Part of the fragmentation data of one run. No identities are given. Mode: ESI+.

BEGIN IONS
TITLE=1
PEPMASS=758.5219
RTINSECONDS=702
277.2153 3
363.1845 2
581.3673 2
669.4097 2
670.4001 2
713.4429 3
727.8727 2
756.5485 2
758.5217 100
END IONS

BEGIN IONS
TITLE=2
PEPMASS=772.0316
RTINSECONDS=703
233.1904 3
451.2264 3
625.4012 2
626.3809 3
670.4265 4
713.4446 4
772.0298 100
END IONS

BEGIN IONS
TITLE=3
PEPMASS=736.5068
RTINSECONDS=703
226.9541 9
581.3687 7
625.3902 5
667.5178 9
669.4200 14
670.4283 6
736.5082 100
END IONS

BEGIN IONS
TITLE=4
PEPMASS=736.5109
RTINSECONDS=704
226.9646 2
474.3369 4
581.3784 2
625.3922 5
651.5374 2
669.4257 5
670.4260 4
736.5087 100
END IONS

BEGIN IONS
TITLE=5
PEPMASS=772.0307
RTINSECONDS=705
233.1936 3
643.5253 6
669.4142 7
736.5121 6
772.0306 100
END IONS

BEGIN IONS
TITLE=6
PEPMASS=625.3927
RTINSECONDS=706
287.1944 2
331.9589 2
393.9727 2
413.9713 2
477.9888 2
540.0048 4
558.0170 2
622.0278 52
623.0308 13
625.3926 100
END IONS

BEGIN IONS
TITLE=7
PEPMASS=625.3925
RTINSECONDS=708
287.1988 1
331.9535 1
393.9737 1
475.9980 1
477.9962 3
540.0073 6
558.0182 2
622.0287 49
623.0317 13
625.3933 100
END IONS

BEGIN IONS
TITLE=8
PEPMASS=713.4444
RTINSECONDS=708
581.3531 2
625.3874 2
643.5301 2
651.5305 1
711.4258 2
711.5638 1
713.4458 100
END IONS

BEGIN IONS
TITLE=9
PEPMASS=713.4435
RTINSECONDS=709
233.1860 2
277.2174 2
581.3668 3
582.3824 2
625.3962 2
669.4154 2
670.4185 2
710.1663 1
711.6052 1
713.4453 100
END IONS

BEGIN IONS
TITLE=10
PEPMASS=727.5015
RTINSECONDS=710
158.9670 3
254.2137 7
474.3515 3
537.3420 3
581.3748 5
625.3899 5
669.4169 8
685.4358 10
686.4433 4
727.5041 100
END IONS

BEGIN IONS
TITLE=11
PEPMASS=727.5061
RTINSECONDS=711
233.1965 3
254.2129 6
277.2198 4
278.2236 3
537.3459 2
581.3596 3
625.4083 4
669.4302 4
685.4340 10
727.5029 100
END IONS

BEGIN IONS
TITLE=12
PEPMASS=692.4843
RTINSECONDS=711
226.9527 5
321.2420 15
322.2354 5
463.3574 5
537.3439 5
581.3636 5
625.3917 13
625.5192 13
669.4210 5
692.4839 100
END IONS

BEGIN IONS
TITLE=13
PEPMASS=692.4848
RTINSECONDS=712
277.2090 4
321.2402 13
537.3461 5
581.3762 9
625.3865 7
625.5139 7
626.4006 6
626.5122 5
634.6389 5
692.4822 100
END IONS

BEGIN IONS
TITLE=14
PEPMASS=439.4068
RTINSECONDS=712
173.1112 7
187.1254 28
188.1249 8
204.9884 5
424.3826 9
437.1923 10
439.4040 100
END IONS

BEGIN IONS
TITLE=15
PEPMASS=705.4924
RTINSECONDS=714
233.1917 4
277.2180 5
299.0593 4
355.0697 3
537.3398 3
581.3641 4
625.3881 9
702.9675 3
705.4914 100
END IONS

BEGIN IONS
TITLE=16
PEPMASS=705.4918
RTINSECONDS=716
233.1992 3
299.0632 3
355.0727 7
356.0731 3
403.2560 3
538.3501 3
581.3641 3
625.3941 8
703.4772 3
705.4896 100
END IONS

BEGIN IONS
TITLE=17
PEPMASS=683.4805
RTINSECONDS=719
226.9492 5
625.3875 7
683.4815 100
END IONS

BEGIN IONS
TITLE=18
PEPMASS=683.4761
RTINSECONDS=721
683.4774 100
683.6252 5
END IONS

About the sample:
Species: Homo sapiens
Acquired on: maXis
Preparation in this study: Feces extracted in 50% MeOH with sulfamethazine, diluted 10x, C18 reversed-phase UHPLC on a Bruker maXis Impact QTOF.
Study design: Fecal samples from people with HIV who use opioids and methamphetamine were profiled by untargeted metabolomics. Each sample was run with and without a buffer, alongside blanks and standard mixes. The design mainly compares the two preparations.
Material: feces
Treatment: with buffer
Extract: 50% methanol
Method: C18 RP-UHPLC, Bruker maXis Impact
Clinical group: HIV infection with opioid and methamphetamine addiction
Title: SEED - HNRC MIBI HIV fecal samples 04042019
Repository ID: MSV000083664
